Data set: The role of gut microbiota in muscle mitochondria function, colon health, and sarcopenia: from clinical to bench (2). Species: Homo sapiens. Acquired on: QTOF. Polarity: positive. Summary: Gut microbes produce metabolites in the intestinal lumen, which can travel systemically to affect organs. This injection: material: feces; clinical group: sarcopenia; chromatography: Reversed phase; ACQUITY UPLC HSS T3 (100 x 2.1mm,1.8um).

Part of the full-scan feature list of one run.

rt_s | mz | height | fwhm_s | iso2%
167 | 385.175 | 4.7e2 | 2 | -
167 | 221.012 | 1.0e3 | 3 | -
167 | 277.987 | 9.6e2 | 3 | -
167 | 281.034 | 6.0e2 | 2 | -
167 | 301.120 | 4.2e2 | 2 | -
167 | 262.038 | 3.9e2 | 2 | -
168 | 115.054 | 9.6e2 | 2 | -
168 | 91.055 | 9.1e2 | 6 | -
168 | 127.054 | 3.4e2 | 3 | -
168 | 117.070 | 1.1e3 | 4 | -
168 | 132.081 | 9.2e2 | 4 | -
168 | 117.057 | 8.5e2 | 4 | -
168 | 345.213 | 8.0e2 | 3 | -
168 | 290.139 | 6.2e2 | 3 | -
168 | 391.221 | 5.4e2 | 2 | -
168 | 332.218 | 4.9e2 | 6 | -
168 | 118.066 | 3.7e2 | 2 | -
169 | 196.061 | 7.8e2 | 3 | -
169 | 310.146 | 6.8e2 | 3 | -
169 | 318.202 | 6.4e2 | 2 | -
169 | 389.206 | 4.0e2 | 3 | -
169 | 130.065 | 3.7e2 | 13 | -
169 | 311.147 | 3.0e2 | 4 | -
169 | 465.273 | 5.3e2 | 5 | -
170 | 362.195 | 3.6e2 | 2 | -
170 | 179.107 | 3.3e2 | 4 | -
170 | 256.190 | 4.3e2 | 4 | -
170 | 229.098 | 4.3e2 | 3 | -
170 | 126.999 | 3.2e2 | 10 | -
171 | 293.150 | 4.0e2 | 3 | -
171 | 358.207 | 6.6e2 | 2 | -
171 | 302.207 | 6.5e2 | 3 | -
171 | 262.981 | 4.4e2 | 13 | -
172 | 363.162 | 9.4e2 | 3 | -
172 | 288.191 | 4.5e2 | 4 | -
172 | 71.050 | 2.8e2 | 4 | -
172 | 331.950 | 2.4e2 | 6 | -
172 | 318.192 | 1.2e3 | 3 | -
172 | 307.176 | 1.2e3 | 3 | -
172 | 360.211 | 5.7e2 | 8 | -
172 | 153.980 | 3.1e2 | 6 | -
173 | 293.056 | 6.4e2 | 2 | -
173 | 447.220 | 4.7e2 | 6 | -
173 | 158.017 | 3.0e2 | 4 | -
173 | 289.939 | 3.7e2 | 12 | -
173 | 297.130 | 2.9e2 | 6 | -
174 | 506.191 | 1.2e3 | 3 | -
174 | 316.165 | 6.4e2 | 3 | -
174 | 425.239 | 5.1e2 | 5 | -
174 | 153.054 | 2.6e2 | 3 | -
174 | 259.939 | 3.4e2 | 8 | -
175 | 233.149 | 4.6e2 | 3 | -
175 | 145.007 | 3.0e2 | 12 | -
175 | 130.065 | 9.1e2 | 4 | -
175 | 123.044 | 3.8e2 | 6 | -
175 | 264.143 | 2.4e2 | 4 | -
176 | 234.133 | 9.8e2 | 2 | -
176 | 331.165 | 6.4e2 | 3 | -
176 | 256.116 | 4.8e2 | 2 | -
176 | 217.099 | 4.4e2 | 3 | -
176 | 340.175 | 4.2e2 | 3 | -
176 | 311.053 | 4.0e2 | 2 | -
176 | 83.050 | 2.9e2 | 11 | -
177 | 237.110 | 5.2e2 | 46 | -
177 | 274.176 | 4.5e2 | 2 | -
177 | 401.120 | 4.2e2 | 2 | -
177 | 338.967 | 3.6e2 | 12 | -
177 | 289.071 | 3.3e2 | 2 | -
177 | 231.170 | 5.8e2 | 2 | -
177 | 155.107 | 4.9e2 | 48 | -
177 | 254.103 | 4.7e2 | 2 | -
178 | 197.117 | 7.4e2 | 35 | -
178 | 243.121 | 3.6e2 | 2 | -
178 | 266.175 | 6.8e2 | 2 | -
179 | 286.143 | 8.1e2 | 3 | -
179 | 241.106 | 3.2e2 | 7 | -
179 | 193.170 | 2.8e2 | 2 | -
179 | 183.102 | 8.8e2 | 16 | -
179 | 185.116 | 7.2e2 | 10 | -
180 | 107.967 | 3.7e2 | 5 | -
180 | 141.005 | 3.6e2 | 3 | -
180 | 273.181 | 7.5e2 | 3 | -
180 | 235.095 | 3.5e2 | 34 | -
181 | 111.080 | 4.2e2 | 31 | -
181 | 330.190 | 7.8e2 | 4 | -
182 | 95.086 | 6.6e2 | 23 | -
182 | 304.166 | 4.9e2 | 6 | -
182 | 113.097 | 1.1e3 | 4 | -
182 | 217.155 | 9.3e2 | 4 | -
182 | 337.186 | 9.1e2 | 3 | -
182 | 229.062 | 8.3e2 | 3 | -
182 | 207.079 | 8.1e2 | 3 | -
182 | 264.070 | 6.0e2 | 3 | -
182 | 283.064 | 5.4e2 | 2 | -
183 | 376.223 | 1.1e3 | 8 | -
183 | 113.986 | 6.6e2 | 2 | -
183 | 309.131 | 5.2e2 | 22 | -
183 | 239.089 | 5.0e2 | 15 | -
183 | 227.089 | 3.0e2 | 2 | -
183 | 227.127 | 1.2e3 | 24 | -
